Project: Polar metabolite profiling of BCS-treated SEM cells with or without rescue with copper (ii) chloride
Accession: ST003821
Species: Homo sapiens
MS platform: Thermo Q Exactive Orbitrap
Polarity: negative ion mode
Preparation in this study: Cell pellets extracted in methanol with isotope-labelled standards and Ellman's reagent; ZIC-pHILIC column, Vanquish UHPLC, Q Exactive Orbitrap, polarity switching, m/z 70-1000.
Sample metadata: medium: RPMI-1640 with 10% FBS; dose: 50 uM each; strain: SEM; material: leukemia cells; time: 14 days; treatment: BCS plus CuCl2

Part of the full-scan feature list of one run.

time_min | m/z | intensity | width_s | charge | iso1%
2.01 | 379.176 | 1.2e5 | 15 | - | -
2.01 | 321.244 | 1.2e5 | 3 | - | -
2.01 | 477.080 | 1.2e5 | 7 | - | -
2.01 | 331.155 | 1.0e5 | 6 | - | -
2.03 | 226.181 | 9.9e5 | 10 | 1 | 17
2.03 | 521.182 | 2.5e5 | 8 | - | -
2.03 | 138.002 | 1.1e6 | 9 | - | -
2.03 | 376.973 | 6.1e5 | 8 | 1 | 11
2.03 | 262.064 | 4.6e5 | 7 | - | -
2.03 | 253.145 | 3.4e5 | 12 | - | -
2.03 | 349.238 | 2.2e5 | 8 | - | -
2.03 | 124.023 | 2.2e5 | 7 | - | -
2.03 | 500.278 | 2.0e5 | 8 | - | -
2.03 | 244.985 | 1.9e5 | 25 | - | -
2.03 | 303.160 | 1.9e5 | 12 | - | -
2.03 | 485.085 | 1.7e5 | 8 | - | -
2.03 | 225.150 | 1.6e5 | 22 | - | -
2.03 | 140.018 | 1.6e5 | 7 | - | -
2.03 | 295.155 | 1.6e5 | 12 | - | -
2.03 | 464.316 | 1.4e5 | 7 | - | -
2.03 | 823.588 | 1.3e5 | 13 | - | -
2.03 | 303.197 | 1.3e5 | 6 | - | -
2.03 | 389.161 | 1.3e5 | 4 | - | -
2.03 | 386.934 | 1.2e5 | 7 | - | -
2.03 | 311.150 | 1.2e5 | 4 | - | -
2.05 | 354.962 | 1.2e6 | 9 | 1 | 14
2.05 | 349.203 | 6.4e5 | 25 | - | -
2.05 | 480.310 | 3.4e5 | 9 | 1 | 26
2.05 | 299.166 | 2.7e5 | 9 | 1 | 19
2.05 | 325.203 | 1.6e5 | 9 | - | -
2.05 | 264.061 | 1.5e5 | 5 | - | -
2.05 | 539.229 | 1.1e5 | 6 | - | -
2.05 | 537.212 | 1.0e5 | 9 | - | -
2.06 | 849.613 | 8.8e5 | 32 | - | -
2.06 | 357.135 | 7.0e5 | 15 | - | -
2.06 | 317.213 | 5.8e5 | 12 | 1 | 25
2.06 | 498.289 | 5.1e5 | 9 | 1 | 34
2.06 | 201.113 | 4.3e5 | 18 | - | -
2.06 | 155.108 | 2.9e5 | 22 | - | -
2.06 | 345.171 | 2.5e5 | 11 | - | -
